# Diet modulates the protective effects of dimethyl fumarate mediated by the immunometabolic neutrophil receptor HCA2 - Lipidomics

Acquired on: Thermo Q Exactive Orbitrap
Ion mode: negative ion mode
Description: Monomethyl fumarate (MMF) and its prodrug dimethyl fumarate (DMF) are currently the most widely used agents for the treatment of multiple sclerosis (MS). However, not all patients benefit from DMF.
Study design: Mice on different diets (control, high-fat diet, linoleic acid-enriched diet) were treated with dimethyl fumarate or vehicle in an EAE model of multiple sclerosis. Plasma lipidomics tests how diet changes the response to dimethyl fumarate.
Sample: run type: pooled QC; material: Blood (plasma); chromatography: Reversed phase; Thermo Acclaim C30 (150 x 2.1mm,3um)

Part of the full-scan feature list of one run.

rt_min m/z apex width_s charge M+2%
3.56 1863.086 4.5e4 11 - -
3.61 436.283 7.2e5 14 1 -
3.61 1662.018 4.4e5 19 1 43
3.61 594.339 8.5e4 14 - -
3.61 758.309 7.0e4 14 - -
3.61 562.314 4.7e4 11 - -
3.61 585.158 4.3e4 18 - -
3.61 826.297 4.2e4 11 - -
3.61 1228.339 3.5e4 11 - -
3.66 1617.991 3.3e5 17 1 47
3.66 1573.966 2.5e5 17 1 40
3.66 622.334 2.2e5 14 1 -
3.66 1529.940 2.0e5 17 1 39
3.66 269.248 1.6e5 17 1 -
3.66 494.289 1.5e5 11 - -
3.66 690.321 1.4e5 14 - -
3.66 674.184 1.3e5 16 1 -
3.66 413.306 1.3e5 11 - -
3.66 1441.888 1.0e5 16 1 -
3.66 658.173 8.5e4 24 1 -
3.66 463.291 8.3e4 17 - -
3.66 568.178 5.7e4 19 - -
3.66 598.373 4.7e4 17 - -
3.66 676.162 4.5e4 24 - -
3.66 490.330 4.2e4 11 - -
3.66 600.166 3.9e4 16 - -
3.66 672.121 3.4e4 11 - -
3.70 602.162 5.4e5 22 1 10
3.70 1229.332 2.7e5 16 1 34
3.70 682.150 2.3e5 16 1 15
3.70 1485.913 1.4e5 14 1 41
3.70 750.137 1.4e5 19 1 -
3.70 674.220 1.1e5 20 1 -
3.70 586.167 4.9e4 25 - -
3.70 818.125 4.9e4 14 - -
3.70 453.263 4.7e4 14 - -
3.70 636.145 4.7e4 11 - -
3.70 699.079 4.2e4 14 - -
3.70 378.153 4.1e4 27 - -
3.70 1289.388 4.1e4 11 1 -
3.70 497.167 4.0e4 24 - -
3.70 630.156 3.7e4 17 - -
3.76 580.362 4.5e5 16 1 -
3.76 520.341 3.2e5 13 1 -
3.76 667.308 3.0e5 10 1 -
3.76 462.299 2.7e5 13 - -
3.76 466.294 1.5e5 13 - -
3.76 735.296 1.4e5 10 - -
3.76 803.283 1.1e5 8 - -
3.76 524.299 1.0e5 10 - -
3.76 271.228 7.1e4 14 - -
3.76 1397.864 6.4e4 14 - -
3.76 520.304 5.3e4 10 - -
3.76 540.162 4.1e4 18 - -
3.80 557.108 4.7e5 10 1 13
3.80 485.069 4.2e5 10 1 -
3.80 696.452 2.2e5 11 - -
3.80 678.079 2.1e5 10 - -
3.80 390.268 1.4e5 7 - -
3.80 313.238 5.4e4 16 - -
3.83 680.056 4.1e5 11 - -
3.83 618.377 2.0e5 13 1 -
3.83 295.264 1.6e5 8 - -
3.83 424.285 1.5e5 16 - -
3.83 558.356 1.4e5 16 - -
3.83 1273.499 6.7e4 8 - -
3.83 884.339 6.1e4 8 - -
3.83 490.280 5.3e4 8 - -
3.83 1131.680 5.0e4 27 - -
3.83 804.261 4.0e4 8 - -
3.83 1093.302 4.0e4 8 - -
3.87 1363.675 4.2e5 24 1 -
3.87 1271.724 1.7e5 24 - -
3.87 694.429 1.7e5 10 1 -
3.87 489.306 1.5e5 16 1 -
3.87 405.189 1.5e5 10 - -
3.87 680.376 1.5e5 8 - -
3.87 533.332 1.3e5 10 - -
3.87 1285.658 1.3e5 8 - -
3.87 1407.699 1.0e5 8 - -
3.87 1243.674 8.7e4 8 - -
3.87 816.352 8.7e4 8 - -
3.87 1289.668 8.7e4 8 - -
3.87 634.409 8.1e4 8 - -
3.87 1245.692 6.8e4 8 - -
3.87 393.301 6.5e4 8 - -
3.87 762.296 6.4e4 8 - -
3.87 1206.516 5.8e4 8 - -
3.87 627.324 5.7e4 8 - -
3.87 294.179 4.9e4 8 - -
3.87 721.324 4.6e4 8 - -
3.87 639.357 3.7e4 8 - -
3.89 772.325 6.1e5 27 1 -
3.89 327.233 3.6e5 8 - -
3.89 1431.660 2.3e5 10 1 -
3.89 908.299 2.3e5 8 - -
3.89 1297.691 2.1e5 24 1 -
3.89 535.400 1.8e5 12 1 -
3.89 1458.707 1.4e5 22 - -
3.89 1003.335 9.7e4 8 - -
3.89 890.347 7.8e4 8 - -
3.89 957.328 7.1e4 8 - -
3.89 481.331 3.4e4 13 - -
3.96 2411.389 2.8e5 16 - -
3.96 1887.036 2.4e5 20 1 -
3.96 867.359 2.3e5 24 1 -
3.96 1217.670 1.8e5 24 - -
3.96 1955.019 1.6e5 20 - -
3.96 1727.099 1.3e5 20 - -
3.99 1105.740 6.5e5 9 1 -
3.99 1081.697 5.1e5 12 1 55
3.99 1135.750 4.5e5 12 1 -
3.99 509.288 4.4e5 12 - -
3.99 293.175 3.7e5 22 - -
3.99 2866.747 3.5e5 14 - -
3.99 2342.396 3.3e5 12 1 -
3.99 585.351 3.2e5 14 - -
3.99 1390.720 3.1e5 12 1 -
3.99 2210.440 3.0e5 12 - -
3.99 1175.686 2.9e5 12 1 -
3.99 1203.740 2.9e5 22 1 -
3.99 1149.683 2.8e5 22 1 72
3.99 1173.727 2.5e5 12 1 -
3.99 650.365 2.4e5 14 - -
3.99 1673.048 2.4e5 16 1 86
3.99 1108.715 2.4e5 9 1 -
3.99 1138.530 2.3e5 7 - -
3.99 1701.060 2.0e5 14 - -
3.99 626.321 2.0e5 25 - -
3.99 652.323 1.9e5 16 - -
3.99 1089.708 1.6e5 16 - -
3.99 463.283 1.5e5 15 - -
3.99 419.255 1.5e5 12 - -
4.04 1061.679 5.9e5 12 1 45
4.04 508.308 5.5e5 12 - -
4.04 1191.649 3.3e5 12 - -
4.04 1605.056 2.8e5 14 1 74
4.04 1290.674 1.6e5 14 - -
4.07 1527.034 6.9e5 12 1 -
4.07 1819.047 5.4e5 20 1 63
4.07 1595.021 5.1e5 12 - -
4.07 2050.390 3.7e5 10 - -
4.07 608.265 3.1e5 20 - -
4.07 309.279 2.1e5 18 - -
4.07 1244.679 1.9e5 18 - -
4.07 1663.010 1.9e5 9 - -
4.07 1241.713 1.8e5 20 - -
4.07 606.301 1.6e5 16 - -
4.07 714.291 1.5e5 14 - -
4.07 1889.044 1.4e5 20 - -
4.07 1221.678 1.3e5 18 - -
4.13 1071.660 5.7e5 14 1 -
4.13 548.297 5.1e5 17 - -
4.13 1139.648 4.0e5 7 - -
4.13 361.163 2.9e5 25 - -
4.13 537.416 2.0e5 9 - -
4.13 616.284 1.7e5 9 - -
4.13 1285.660 1.6e5 7 - -
4.13 507.330 1.3e5 9 - -
4.17 279.233 2.0e5 7 - -
4.17 347.220 1.7e5 5 - -
4.17 1431.665 1.3e5 5 - -
4.17 841.316 1.0e5 8 - -
4.17 1003.336 9.6e4 7 1 -
4.17 684.273 9.0e4 7 - -
4.17 476.278 7.9e4 7 - -
4.17 379.158 7.6e4 7 - -
4.17 736.275 7.4e4 7 - -
4.17 563.433 6.6e4 7 - -
4.17 816.353 6.6e4 8 - -
4.17 830.284 6.5e4 8 - -
4.17 565.289 6.5e4 7 - -
4.17 414.338 5.7e4 12 - -
4.17 1025.316 5.6e4 7 - -
4.17 294.179 3.9e4 7 - -
4.19 908.301 2.5e5 8 1 -
4.19 976.289 1.7e5 10 - -
4.19 1044.277 9.0e4 12 - -
4.19 898.272 4.5e4 8 - -
4.19 966.261 4.4e4 6 - -
4.19 963.588 3.8e4 5 - -
4.19 888.237 3.8e4 5 - -
4.22 825.110 3.8e5 8 1 27
4.22 620.395 7.8e4 10 1 -
4.22 797.115 6.2e4 8 - -
4.22 1112.267 5.0e4 13 - -
4.22 560.374 4.8e4 10 - -
4.24 441.204 2.4e5 10 1 -
4.24 754.078 2.2e5 4 1 42
4.24 398.235 1.9e5 10 1 -
4.24 744.051 7.3e4 6 1 76
4.24 990.307 5.6e4 20 1 -
4.24 842.100 5.3e4 10 - -
4.24 752.101 5.0e4 8 - -
4.27 655.162 1.1e5 6 1 34
4.29 583.259 6.3e5 8 1 6
4.29 396.219 3.5e5 8 1 -
4.29 605.241 2.0e5 8 1 -
4.29 627.223 1.0e5 8 1 -
4.29 649.205 7.5e4 8 - -
4.29 492.348 6.9e4 12 1 -
4.29 299.260 5.3e4 10 - -
4.29 552.369 5.3e4 12 1 -
4.29 673.229 3.7e4 8 1 -
4.33 859.541 1.4e5 9 1 23
4.33 589.450 1.3e5 12 1 -
4.33 329.250 8.8e4 9 1 -
4.33 445.334 7.3e4 18 1 -
4.33 467.316 3.8e4 13 - -
4.35 724.487 1.7e5 9 1 13
4.35 522.323 1.4e5 9 1 -
4.38 583.384 5.1e5 11 1 3
4.38 494.364 4.4e5 11 1 6
4.38 481.301 3.2e5 9 1 6
4.38 718.357 1.3e5 13 1 -
4.38 491.325 1.1e5 17 1 -
4.38 786.344 1.1e5 13 1 -
4.38 854.332 7.9e4 13 1 -
4.38 922.320 5.8e4 22 - -
4.38 507.350 4.6e4 7 - -
4.38 622.374 4.3e4 11 1 -
4.38 1058.295 3.9e4 20 - -
4.38 690.361 3.5e4 11 - -
4.41 464.316 6.7e5 9 1 -
4.41 554.385 3.8e5 11 1 6
4.41 463.291 3.3e5 9 1 -
4.41 467.376 1.4e5 12 1 -
4.41 981.135 1.2e5 9 1 38
4.41 836.081 8.5e4 6 - -
4.41 998.125 7.4e4 9 1 39
4.41 489.359 5.2e4 12 1 -
4.41 651.372 5.2e4 13 1 -
4.41 485.071 5.1e4 9 - -
4.41 532.304 4.6e4 11 1 -
4.41 971.106 3.4e4 11 - -
4.45 297.281 1.3e5 14 1 -
4.45 727.138 7.1e4 9 1 74
4.45 754.157 7.0e4 9 1 51
4.45 313.080 6.3e4 9 - -
4.45 737.166 4.8e4 7 1 40
4.45 524.338 4.8e4 11 1 -
4.45 297.048 4.2e4 9 - -
4.45 781.193 4.1e4 9 1 48
4.47 466.333 3.4e5 10 1 4
4.47 494.328 5.6e4 10 1 -
4.47 535.350 5.3e4 16 - -
4.47 1045.678 3.5e4 10 1 -
4.50 722.466 6.2e4 15 1 -
4.53 776.519 9.4e4 9 1 16
4.53 447.350 9.0e4 39 1 -
4.53 511.349 5.1e4 9 1 -
4.53 517.392 4.6e4 28 1 -
4.53 1283.648 4.6e4 8 1 38
4.53 469.332 4.0e4 38 - -
4.58 501.317 7.3e5 15 1 6
4.58 648.473 2.3e5 12 1 8
4.58 694.479 1.1e5 11 1 -
4.58 452.281 5.0e4 9 1 -
4.58 684.450 4.8e4 9 1 34
4.58 670.450 4.8e4 11 1 -
4.58 569.305 4.8e4 14 1 -
4.60 591.466 1.7e5 12 1 -
4.60 423.329 1.3e5 9 1 -
4.63 1332.734 8.7e4 9 1 26
4.63 613.449 4.5e4 12 1 -
4.66 477.307 7.2e5 9 1 4
4.66 435.350 3.7e4 14 1 -
4.66 485.340 3.6e4 9 - -
4.66 562.285 3.4e4 9 1 -
4.68 463.291 2.3e5 11 1 -
4.68 545.294 6.5e4 9 1 -
4.70 655.425 1.8e5 9 1 10
4.70 323.221 1.1e5 8 1 -
4.70 1165.690 1.0e5 9 1 28
4.70 340.212 9.1e4 8 - -
4.70 533.457 7.6e4 6 - -
4.70 737.422 4.9e4 6 - -
4.70 696.464 4.3e4 11 1 -
4.70 724.877 3.7e4 20 - -
4.70 423.350 3.5e4 24 1 -
4.72 449.366 2.0e5 12 1 -
4.72 588.900 2.0e5 13 1 -
4.72 520.912 1.8e5 11 1 -
4.72 413.365 1.1e5 8 1 -
4.72 656.888 1.0e5 10 - -
4.72 471.348 9.9e4 14 1 -
4.72 871.578 9.3e4 8 1 -
4.72 355.160 8.8e4 8 - -
4.72 1027.665 8.5e4 10 1 19
4.72 534.928 7.4e4 13 - -
4.72 602.916 7.3e4 13 - -
4.72 547.959 7.1e4 45 1 -
4.72 632.478 6.1e4 7 1 -
4.72 967.575 5.4e4 8 1 43
4.72 665.359 5.3e4 22 1 -
4.72 683.935 5.3e4 13 - -
4.72 475.330 5.1e4 10 1 -
4.72 255.234 5.1e4 10 - -
4.72 678.483 5.0e4 8 - -
4.72 931.597 4.8e4 13 1 -
4.72 578.871 4.8e4 10 - -
4.72 457.085 4.8e4 42 - -
4.72 751.923 4.7e4 13 - -
4.72 564.938 4.6e4 20 - -
4.72 670.904 4.4e4 14 - -
4.72 459.197 4.3e4 6 - -
4.72 994.596 4.1e4 10 1 -
4.72 632.927 3.8e4 32 - -
4.72 510.883 3.5e4 14 - -
4.76 361.165 1.9e5 13 1 -
4.76 293.177 1.7e5 13 - -
4.76 378.155 9.1e4 14 1 -
4.76 1249.696 8.9e4 10 1 25
4.76 452.925 6.1e4 13 - -
4.76 528.350 5.9e4 9 1 -
4.76 615.947 5.9e4 19 - -
4.76 1203.693 4.2e4 7 1 -
4.76 559.473 4.0e4 7 - -
4.79 349.237 1.2e5 9 1 -
4.79 515.331 1.0e5 12 1 -
4.79 473.365 9.4e4 29 1 -
4.79 427.180 8.2e4 7 - -
4.79 417.151 7.0e4 8 - -
4.79 947.593 6.8e4 10 1 -
4.79 381.175 6.6e4 7 - -
4.79 631.144 5.5e4 8 - -
4.79 573.111 3.9e4 7 - -
4.79 495.347 3.6e4 16 1 -
4.79 757.164 3.6e4 7 - -
4.79 1213.658 3.6e4 5 - -
4.82 708.491 5.2e5 8 1 11
4.82 622.411 2.4e5 11 1 7
4.82 281.249 1.8e5 9 1 -
4.82 441.089 8.6e4 17 - -
4.82 366.227 8.5e4 9 - -
4.82 663.432 8.0e4 7 1 -
4.82 868.347 6.9e4 10 1 -
4.82 708.431 6.5e4 7 - -
4.82 585.489 6.1e4 7 - -
4.82 867.395 5.3e4 7 - -
4.82 407.123 5.2e4 8 - -
4.82 776.479 4.6e4 8 1 -
4.82 1265.635 4.2e4 8 - -
4.82 690.400 4.0e4 10 - -
4.82 653.403 3.9e4 7 - -
4.82 411.208 3.9e4 8 - -
4.82 472.178 3.7e4 7 - -
4.82 789.452 3.4e4 8 - -
4.84 663.475 2.8e5 11 1 8
4.84 603.453 2.7e5 11 1 6
4.84 562.390 1.9e5 11 1 -
4.84 664.384 1.6e5 11 1 8
4.84 701.529 1.6e5 6 1 -
4.84 732.371 1.3e5 11 1 -
4.84 800.359 9.4e4 11 1 -
4.84 929.583 9.0e4 6 1 -
4.84 729.181 8.1e4 6 1 49
4.84 311.296 7.3e4 11 1 -
4.84 936.336 7.0e4 11 1 -
4.84 802.414 6.1e4 9 - -
4.84 1004.322 5.7e4 11 1 -
4.84 731.463 5.1e4 9 1 -
4.84 870.401 4.5e4 9 - -
4.84 485.213 3.9e4 8 - -
4.84 1072.309 3.6e4 13 - -
4.87 666.438 6.0e5 11 1 10
4.87 606.416 3.2e5 13 1 8
4.87 734.426 6.5e4 9 1 -
4.87 1233.701 5.4e4 8 1 -
4.87 734.506 4.7e4 9 1 -
4.89 689.490 1.8e5 16 1 -
4.89 958.572 1.6e5 6 - -
4.89 442.094 3.5e4 17 - -
4.98 1314.718 5.9e5 9 1 -
4.98 629.468 1.3e5 12 - -
5.01 805.242 3.9e5 13 1 -
5.01 679.223 2.4e5 15 - -
5.01 1079.543 2.2e5 7 - -
5.01 968.264 1.7e5 9 - -
5.01 900.276 1.5e5 12 - -
5.01 781.281 1.5e5 9 - -
5.01 325.184 1.5e5 13 - -
5.01 344.998 1.3e5 15 - -
5.01 819.256 1.2e5 13 - -
5.01 683.283 1.2e5 13 - -
5.01 713.294 1.2e5 11 - -
5.01 425.364 1.1e5 13 - -
5.01 648.426 1.1e5 7 - -
5.01 465.039 1.0e5 9 - -
5.01 863.202 8.2e4 11 - -
5.01 849.267 8.2e4 11 - -
5.01 917.257 7.1e4 11 - -
5.03 577.318 7.0e5 12 1 -
5.03 737.255 6.5e5 13 1 -
5.03 523.263 6.5e5 12 1 38
5.03 1441.892 5.9e5 7 1 -
5.03 1509.879 4.8e5 7 1 -
5.03 1225.545 4.7e5 7 1 33
5.03 595.263 3.8e5 7 1 -
5.03 491.320 3.8e5 13 1 -
